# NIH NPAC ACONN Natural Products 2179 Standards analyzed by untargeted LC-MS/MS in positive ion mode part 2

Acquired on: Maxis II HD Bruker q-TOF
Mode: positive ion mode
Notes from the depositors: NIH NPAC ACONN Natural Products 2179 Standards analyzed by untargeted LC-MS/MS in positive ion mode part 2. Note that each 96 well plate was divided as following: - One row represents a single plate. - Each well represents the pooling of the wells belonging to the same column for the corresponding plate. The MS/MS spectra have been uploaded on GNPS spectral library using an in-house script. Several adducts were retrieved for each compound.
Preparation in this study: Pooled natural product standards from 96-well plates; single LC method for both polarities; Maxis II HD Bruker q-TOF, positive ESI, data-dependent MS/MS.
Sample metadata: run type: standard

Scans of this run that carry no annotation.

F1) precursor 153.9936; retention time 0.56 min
ABUNDANT: m/z 97.008
LESS ABUNDANT: m/z 78.996 102.014 104.995 100.936 115.017 134.921 79.021 140.979 116.999

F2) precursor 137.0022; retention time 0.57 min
ABUNDANT: m/z 95.999 95.010 86.993 104.014
LESS ABUNDANT: m/z 86.004 76.998 77.988 116.006
LOW ABUNDANCE: m/z 125.015 102.951

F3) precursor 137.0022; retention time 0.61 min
ABUNDANT: m/z 95.999 86.992 95.009 104.015 77.987
LESS ABUNDANT: m/z 86.004 116.006 97.002 99.006
LOW ABUNDANCE: m/z 87.993

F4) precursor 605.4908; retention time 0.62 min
ABUNDANT: m/z 170.958 545.486
LESS ABUNDANT: m/z 152.948 155.936 188.969 137.924 545.985 575.490 247.933
LOW ABUNDANCE: m/z 546.481

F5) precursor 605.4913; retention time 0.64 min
ABUNDANT: m/z 545.490 170.958 152.948
LESS ABUNDANT: m/z 155.935 545.990 188.968 137.923 546.492 536.484 173.945

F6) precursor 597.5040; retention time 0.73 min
ABUNDANT: m/z 528.496
LESS ABUNDANT: m/z 519.489 528.993 170.957 537.499
LOW ABUNDANCE: m/z 498.499 173.001 136.976 537.995 432.491

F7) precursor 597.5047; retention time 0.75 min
ABUNDANT: m/z 528.497
LESS ABUNDANT: m/z 519.998 519.486 565.961 498.491 499.001 545.945 170.958 247.927 545.488

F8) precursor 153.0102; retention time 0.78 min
ABUNDANT: m/z 97.009 140.981 78.995
LESS ABUNDANT: m/z 123.011 101.014 141.015 104.993 141.991 118.018 106.976

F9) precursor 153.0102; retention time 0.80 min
ABUNDANT: m/z 97.007 78.995
LESS ABUNDANT: m/z 141.019 110.019 118.017 104.995 108.989 132.016 109.011 123.011

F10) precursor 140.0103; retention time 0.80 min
ABUNDANT: m/z 97.008
LESS ABUNDANT: m/z 99.004 124.964 110.012
LOW ABUNDANCE: m/z 78.994 115.027 88.992 117.014 125.005 120.992

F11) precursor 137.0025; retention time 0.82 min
ABUNDANT: m/z 96.000 104.015 86.992 95.010
LESS ABUNDANT: m/z 86.005 116.006 119.917 107.001 77.990 72.913

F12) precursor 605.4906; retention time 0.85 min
ABUNDANT: m/z 545.487 170.958 152.948
LESS ABUNDANT: m/z 545.989 575.490 565.973 188.971 155.936 566.481
LOW ABUNDANCE: m/z 173.943

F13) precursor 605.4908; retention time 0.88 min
ABUNDANT: m/z 170.957 545.491
LESS ABUNDANT: m/z 152.947 545.988 155.933 188.967 575.489 137.924
LOW ABUNDANCE: m/z 168.962 150.949

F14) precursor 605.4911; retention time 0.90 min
ABUNDANT: m/z 170.958 545.486 152.948
LESS ABUNDANT: m/z 155.934 575.490 545.988 247.934 137.922 188.969 173.946

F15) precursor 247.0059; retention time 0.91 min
ABUNDANT: m/z 159.008 187.004
LESS ABUNDANT: m/z 143.013 186.929 168.993 140.997 171.905 168.919 143.982 90.902

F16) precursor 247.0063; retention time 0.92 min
ABUNDANT: m/z 159.008 187.003
LESS ABUNDANT: m/z 143.013 143.985 171.906 186.930 168.990 140.995 125.003 168.918

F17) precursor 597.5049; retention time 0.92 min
ABUNDANT: m/z 528.494
LESS ABUNDANT: m/z 519.497 529.502 528.746 170.960 507.496 537.490 529.003 152.946 172.993

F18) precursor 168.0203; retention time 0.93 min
ABUNDANT: m/z 100.002 101.998 108.017
LESS ABUNDANT: m/z 138.019 101.004 111.006 109.006 138.992 90.947 99.012

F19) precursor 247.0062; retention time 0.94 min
ABUNDANT: m/z 159.008 187.003
LESS ABUNDANT: m/z 143.013 143.984 186.930 171.904 168.993 125.003 153.895 168.919

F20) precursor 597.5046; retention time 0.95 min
ABUNDANT: m/z 528.497
LESS ABUNDANT: m/z 537.505 519.491 172.996 545.486 498.494 528.998
LOW ABUNDANCE: m/z 545.963 404.481 170.955

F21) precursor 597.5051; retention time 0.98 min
ABUNDANT: m/z 528.498
LESS ABUNDANT: m/z 519.498 528.999 498.489 170.960 519.982 136.977 538.002 537.501 154.987

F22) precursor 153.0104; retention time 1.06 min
ABUNDANT: m/z 97.008
LESS ABUNDANT: m/z 78.996 123.008 101.014 141.016 118.015 140.981 139.003 104.994 110.019

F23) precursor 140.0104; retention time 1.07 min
ABUNDANT: m/z 99.004 97.008 124.966
LESS ABUNDANT: m/z 78.997 108.994 88.990 80.991 125.003 110.987 118.988

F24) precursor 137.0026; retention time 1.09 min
ABUNDANT: m/z 95.009 86.993
LESS ABUNDANT: m/z 95.998 86.003 77.988 104.015 97.002 87.996
LOW ABUNDANCE: m/z 78.993 125.012

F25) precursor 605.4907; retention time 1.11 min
ABUNDANT: m/z 170.959 545.485 152.948
LESS ABUNDANT: m/z 188.969 545.988 155.934 137.926 247.934 566.483
LOW ABUNDANCE: m/z 175.990

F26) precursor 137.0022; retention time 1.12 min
ABUNDANT: m/z 86.991 95.010 95.999 104.013
LESS ABUNDANT: m/z 77.987 116.007 97.005 87.992 86.004
LOW ABUNDANCE: m/z 95.041

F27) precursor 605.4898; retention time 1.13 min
ABUNDANT: m/z 170.958 545.487 152.948
LESS ABUNDANT: m/z 545.986 155.935 188.970 247.932 575.485 137.923
LOW ABUNDANCE: m/z 171.966

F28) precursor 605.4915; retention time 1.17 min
ABUNDANT: m/z 170.959 545.488 152.948
LESS ABUNDANT: m/z 575.491 545.993 188.972 247.932 137.922 155.934
LOW ABUNDANCE: m/z 175.992

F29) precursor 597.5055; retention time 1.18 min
ABUNDANT: m/z 528.494
LESS ABUNDANT: m/z 529.002 519.496 172.995 152.948 442.486 170.960 498.502 451.480 529.498

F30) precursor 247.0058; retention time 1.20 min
ABUNDANT: m/z 159.008 187.002 143.011 186.928
LESS ABUNDANT: m/z 143.983 171.905 153.895 140.997 168.919 125.003

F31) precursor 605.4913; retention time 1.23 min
ABUNDANT: m/z 170.958 545.484 152.948
LESS ABUNDANT: m/z 545.985 188.969 155.936 575.488 566.487 576.493 536.478

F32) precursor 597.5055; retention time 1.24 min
ABUNDANT: m/z 528.499
LESS ABUNDANT: m/z 528.999 519.495 154.988 519.994 565.973
LOW ABUNDANCE: m/z 136.976 454.933 537.500 508.008

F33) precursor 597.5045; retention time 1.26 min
ABUNDANT: m/z 528.494
LESS ABUNDANT: m/z 537.490 498.467 507.500 247.936 519.500
LOW ABUNDANCE: m/z 170.960 521.346 154.980 528.996

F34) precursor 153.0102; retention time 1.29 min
ABUNDANT: m/z 97.007 123.010 78.996
LESS ABUNDANT: m/z 141.016 140.984 104.996 109.011 108.991 118.016 132.017

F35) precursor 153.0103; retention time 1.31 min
ABUNDANT: m/z 97.008
LESS ABUNDANT: m/z 141.016 140.982 78.997 123.010 101.015 90.983 138.997 110.018 141.990

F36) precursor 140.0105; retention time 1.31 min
ABUNDANT: m/z 97.007
LESS ABUNDANT: m/z 99.004 80.994 98.863 124.966 80.024 78.996 106.991 125.001
LOW ABUNDANCE: m/z 127.952

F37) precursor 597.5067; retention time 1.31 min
ABUNDANT: m/z 528.499
LESS ABUNDANT: m/z 519.494 529.007 537.500 442.485 519.979 507.495 507.994 152.945
LOW ABUNDANCE: m/z 175.982

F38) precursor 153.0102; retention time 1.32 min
ABUNDANT: m/z 97.008
LESS ABUNDANT: m/z 78.996 110.019 123.007 140.983 141.017 118.018 104.996 106.975
LOW ABUNDANCE: m/z 141.991

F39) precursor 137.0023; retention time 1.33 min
ABUNDANT: m/z 95.010 86.992 95.998 104.015
LESS ABUNDANT: m/z 77.988 125.013 86.003 104.037 116.005
LOW ABUNDANCE: m/z 87.982

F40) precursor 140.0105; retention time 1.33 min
ABUNDANT: m/z 97.008 99.003 78.996
LESS ABUNDANT: m/z 80.991 124.966 88.990 108.996 132.960 110.079 106.955

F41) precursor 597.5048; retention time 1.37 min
ABUNDANT: m/z 528.497
LESS ABUNDANT: m/z 519.487 170.960 528.997 172.997 537.510 154.986 545.948 507.499 498.493

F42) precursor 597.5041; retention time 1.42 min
ABUNDANT: m/z 528.495
LESS ABUNDANT: m/z 519.483 528.996 507.502 170.959
LOW ABUNDANCE: m/z 498.502 136.977 472.509 519.734 528.878

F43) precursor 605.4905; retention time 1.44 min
ABUNDANT: m/z 545.489 170.958
LESS ABUNDANT: m/z 545.991 152.947 155.936 575.486 137.923 172.950 565.965 188.972

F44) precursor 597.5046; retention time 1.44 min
ABUNDANT: m/z 528.500
LESS ABUNDANT: m/z 154.988 519.493 528.997 565.957 136.975
LOW ABUNDANCE: m/z 545.484 489.502 519.994 247.929

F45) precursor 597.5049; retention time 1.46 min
ABUNDANT: m/z 528.503
LESS ABUNDANT: m/z 519.488 529.001 170.960 154.986 152.946 529.503 498.487 545.493 537.499

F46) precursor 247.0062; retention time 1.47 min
ABUNDANT: m/z 159.008 143.013 187.003
LESS ABUNDANT: m/z 171.905 186.928 143.984 140.996 168.918 189.916 153.896

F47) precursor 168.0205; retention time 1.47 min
ABUNDANT: m/z 108.017 101.999 100.002
LESS ABUNDANT: m/z 109.005 138.019 110.012 120.982 78.013 102.973 102.999

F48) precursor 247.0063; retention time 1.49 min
ABUNDANT: m/z 159.008 187.003
LESS ABUNDANT: m/z 186.929 143.013 171.904 125.002 143.985 140.999 153.896 168.993

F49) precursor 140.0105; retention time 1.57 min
ABUNDANT: m/z 99.004 97.008
LESS ABUNDANT: m/z 78.996 124.960 80.989 125.973 122.967 110.010 96.991 101.011

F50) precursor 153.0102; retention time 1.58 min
ABUNDANT: m/z 97.008
LESS ABUNDANT: m/z 78.995 140.978 141.016 101.014 104.996 123.009 110.020 118.018 90.947

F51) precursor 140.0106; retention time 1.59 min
ABUNDANT: m/z 97.007 99.003 117.013
LESS ABUNDANT: m/z 124.966 122.964 80.990 98.949 89.993 122.986 106.955

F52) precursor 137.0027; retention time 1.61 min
ABUNDANT: m/z 95.010 86.993 95.999
LESS ABUNDANT: m/z 104.013 77.988 86.004 87.996
LOW ABUNDANCE: m/z 116.008 76.999 102.952

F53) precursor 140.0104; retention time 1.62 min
ABUNDANT: m/z 97.008
LESS ABUNDANT: m/z 80.992 99.003 110.008 88.992 116.967 125.000 125.969 108.999 78.996

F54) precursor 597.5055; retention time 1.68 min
ABUNDANT: m/z 528.496
LESS ABUNDANT: m/z 519.492 395.485 529.000 537.498 565.967 507.502 154.984 537.454
LOW ABUNDANCE: m/z 520.486

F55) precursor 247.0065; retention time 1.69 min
ABUNDANT: m/z 159.008 143.013 187.002
LESS ABUNDANT: m/z 171.904 168.993 186.927 140.997 143.983 168.917 153.893

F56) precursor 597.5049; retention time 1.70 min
ABUNDANT: m/z 528.496
LESS ABUNDANT: m/z 537.500
LOW ABUNDANCE: m/z 519.501 154.989 528.989 442.486 342.922 545.950 520.000 507.501

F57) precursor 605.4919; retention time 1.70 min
ABUNDANT: m/z 170.959 545.490
LESS ABUNDANT: m/z 152.948 575.493 171.959 155.936 565.961 545.993 137.922 188.965

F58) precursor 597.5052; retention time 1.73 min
ABUNDANT: m/z 528.495
LESS ABUNDANT: m/z 528.995 321.931 537.501 507.503 565.962 519.495
LOW ABUNDANCE: m/z 154.987 172.995 170.961

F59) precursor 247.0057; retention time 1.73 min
ABUNDANT: m/z 159.008 187.003
LESS ABUNDANT: m/z 186.928 171.906 143.983 168.918 143.012 153.894 140.998 168.993

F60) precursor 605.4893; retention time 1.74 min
ABUNDANT: m/z 170.958
LESS ABUNDANT: m/z 545.490 152.946 545.993 155.937 575.482 565.967 536.490 188.966 566.482

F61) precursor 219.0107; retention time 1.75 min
ABUNDANT: m/z 159.007
LESS ABUNDANT: m/z 143.984 140.999
LOW ABUNDANCE: m/z 219.012 99.003 158.952 201.001 97.007 143.928 168.954

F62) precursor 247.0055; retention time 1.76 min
ABUNDANT: m/z 159.008 187.002 143.013
LESS ABUNDANT: m/z 171.906 186.930 143.982 168.991 168.918 125.002 153.897

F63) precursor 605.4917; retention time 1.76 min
ABUNDANT: m/z 170.958 545.488
LESS ABUNDANT: m/z 152.949 575.490 188.971 545.990 565.964 566.492 155.936
LOW ABUNDANCE: m/z 137.922

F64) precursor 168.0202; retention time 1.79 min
ABUNDANT: m/z 101.998 100.002 108.017
LESS ABUNDANT: m/z 109.007 138.018 101.005 110.010 92.992 139.998 111.005

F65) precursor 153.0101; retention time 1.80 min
ABUNDANT: m/z 97.007
LESS ABUNDANT: m/z 141.017 140.981 123.010 78.995 104.995 122.970 109.012 108.989 141.990

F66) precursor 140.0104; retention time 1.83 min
ABUNDANT: m/z 97.008 99.003
LESS ABUNDANT: m/z 124.965 79.000 80.993 106.010 88.993 97.997 124.991 109.012

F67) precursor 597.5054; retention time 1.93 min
ABUNDANT: m/z 528.497
LESS ABUNDANT: m/z 519.493 537.505 545.956 529.002 170.959 545.492 451.491 136.975 472.490

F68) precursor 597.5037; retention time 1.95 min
ABUNDANT: m/z 528.497
LESS ABUNDANT: m/z 519.493 528.997 565.963 154.987 537.503
LOW ABUNDANCE: m/z 136.976 545.958 498.488 507.502

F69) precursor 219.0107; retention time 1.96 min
ABUNDANT: m/z 159.007
LESS ABUNDANT: m/z 143.984 140.996 219.008
LOW ABUNDANCE: m/z 125.971 158.955 122.986 145.979 88.992 95.951

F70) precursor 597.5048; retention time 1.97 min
ABUNDANT: m/z 528.496 519.495
LESS ABUNDANT: m/z 537.500 528.997 538.002 451.497 565.968 172.996 529.490 519.996

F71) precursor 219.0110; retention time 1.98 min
ABUNDANT: m/z 159.008 143.984
LESS ABUNDANT: m/z 140.998 219.009 160.999
LOW ABUNDANCE: m/z 99.004 108.994 125.972 158.951 155.056

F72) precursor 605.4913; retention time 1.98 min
ABUNDANT: m/z 545.486 170.957
LESS ABUNDANT: m/z 152.948 545.987 137.924 546.495 575.485 565.975
LOW ABUNDANCE: m/z 173.946 576.997

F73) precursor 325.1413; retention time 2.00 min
ABUNDANT: m/z 186.929 165.066 307.126 187.003 246.932 171.905
LESS ABUNDANT: m/z 168.919 137.071 159.006 207.149

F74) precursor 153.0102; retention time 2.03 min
ABUNDANT: m/z 97.008
LESS ABUNDANT: m/z 78.995 140.980 118.018 141.018 101.016 104.994 141.986 90.980 138.999

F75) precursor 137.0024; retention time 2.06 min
ABUNDANT: m/z 95.010 95.999
LESS ABUNDANT: m/z 104.016 86.993 77.988 86.001 116.005 88.000
LOW ABUNDANCE: m/z 99.005 78.983

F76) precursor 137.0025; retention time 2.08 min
ABUNDANT: m/z 95.009 95.999 86.992 104.015
LESS ABUNDANT: m/z 77.987 116.007 86.003
LOW ABUNDANCE: m/z 87.997 107.001 89.996

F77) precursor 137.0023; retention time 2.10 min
ABUNDANT: m/z 95.009 96.000 86.992
LESS ABUNDANT: m/z 77.987 104.014 86.002 116.007 97.002
LOW ABUNDANCE: m/z 76.994 125.009

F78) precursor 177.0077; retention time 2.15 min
ABUNDANT: m/z 95.009
LESS ABUNDANT: m/z 104.014 86.003 96.009 86.994 116.006 117.003
LOW ABUNDANCE: m/z 105.012 76.997 125.011

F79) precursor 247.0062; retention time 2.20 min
ABUNDANT: m/z 159.007 186.928
LESS ABUNDANT: m/z 171.905 143.013 187.003 143.983 168.918 153.895 125.002 168.993

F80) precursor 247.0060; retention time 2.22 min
ABUNDANT: m/z 159.009 186.928
LESS ABUNDANT: m/z 143.012 187.002 143.983 171.906 153.895 168.993 125.000 168.918

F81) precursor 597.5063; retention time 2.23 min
ABUNDANT: m/z 528.494 519.489 528.999
LESS ABUNDANT: m/z 537.505 154.985 498.496 520.000 452.009 451.489 545.489

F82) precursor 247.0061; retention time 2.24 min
ABUNDANT: m/z 159.007 143.012
LESS ABUNDANT: m/z 187.002 186.930 171.904 143.984 153.895 140.998 189.916 125.002

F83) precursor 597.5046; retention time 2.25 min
ABUNDANT: m/z 528.493
LESS ABUNDANT: m/z 519.494 154.985 136.976 433.945 395.487
LOW ABUNDANCE: m/z 172.997 152.949 451.489 507.516

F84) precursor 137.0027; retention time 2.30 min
ABUNDANT: m/z 95.009 86.992
LESS ABUNDANT: m/z 95.999 104.015 86.003 116.007 77.986 125.011
LOW ABUNDANCE: m/z 97.005 76.999

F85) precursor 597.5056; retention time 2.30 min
ABUNDANT: m/z 528.497
LESS ABUNDANT: m/z 519.497 545.956 537.509 529.492 154.985 545.490 565.964
LOW ABUNDANCE: m/z 451.496 566.977

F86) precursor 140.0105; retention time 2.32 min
ABUNDANT: m/z 97.008
LESS ABUNDANT: m/z 99.004 80.991 124.964 101.996 117.015 125.974 124.997 110.011 110.977

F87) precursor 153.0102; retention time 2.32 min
ABUNDANT: m/z 97.008
LESS ABUNDANT: m/z 101.015 141.016 78.997 123.009 110.020 104.994 122.971 90.980 141.987

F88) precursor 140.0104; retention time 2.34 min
ABUNDANT: m/z 97.008 99.004
LESS ABUNDANT: m/z 124.966 80.991 88.993 78.997 119.017 131.998 106.957 110.011

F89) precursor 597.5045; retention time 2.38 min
ABUNDANT: m/z 528.497
LESS ABUNDANT: m/z 529.493 519.495 537.502 172.999 451.490 519.722 498.499 507.506 528.993

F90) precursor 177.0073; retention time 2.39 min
ABUNDANT: m/z 95.009 104.015
LESS ABUNDANT: m/z 96.008 86.003 97.003 86.994 125.013 118.002 116.006
LOW ABUNDANCE: m/z 105.012

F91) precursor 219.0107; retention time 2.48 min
ABUNDANT: m/z 159.007
LESS ABUNDANT: m/z 219.011 158.955 140.998 143.982 97.009 125.975
LOW ABUNDANCE: m/z 99.000 134.958 158.200

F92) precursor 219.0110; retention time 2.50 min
ABUNDANT: m/z 159.007
LESS ABUNDANT: m/z 143.985 158.956 140.997 97.008 219.013
LOW ABUNDANCE: m/z 145.979 122.987 201.010 143.931

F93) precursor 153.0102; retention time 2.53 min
ABUNDANT: m/z 97.007 78.996
LESS ABUNDANT: m/z 140.981 141.014 110.019 104.996 79.021 139.002 88.991 123.006

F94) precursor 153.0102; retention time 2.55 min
ABUNDANT: m/z 97.007
LESS ABUNDANT: m/z 78.996 141.016 110.019 123.010 140.981 142.999 101.015
LOW ABUNDANCE: m/z 74.931 104.992

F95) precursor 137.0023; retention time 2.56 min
ABUNDANT: m/z 95.009 86.992 95.999
LESS ABUNDANT: m/z 104.015 77.988 86.001 125.011 116.007 97.002
LOW ABUNDANCE: m/z 76.997

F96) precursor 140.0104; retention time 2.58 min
ABUNDANT: m/z 99.003 97.007 78.996
LESS ABUNDANT: m/z 124.963 88.991 118.003 80.984
LOW ABUNDANCE: m/z 125.000 106.011 117.018

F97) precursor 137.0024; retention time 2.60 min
ABUNDANT: m/z 95.009 86.992 95.999
LESS ABUNDANT: m/z 104.014 77.987 86.003 116.006 97.005
LOW ABUNDANCE: m/z 74.977 118.948

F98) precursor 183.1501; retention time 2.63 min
ABUNDANT: m/z 134.921 152.932
LESS ABUNDANT: m/z 122.994 123.992 116.911 90.948 150.952 70.956 115.980 170.941

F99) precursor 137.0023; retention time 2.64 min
ABUNDANT: m/z 95.010 86.993 95.998 86.004
LESS ABUNDANT: m/z 104.014 77.987 76.997 116.010 107.003
LOW ABUNDANCE: m/z 125.012

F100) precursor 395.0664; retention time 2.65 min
ABUNDANT: m/z 147.045 379.035 361.025
LESS ABUNDANT: m/z 119.050 380.038 343.014 362.025 287.055
LOW ABUNDANCE: m/z 148.047 91.053
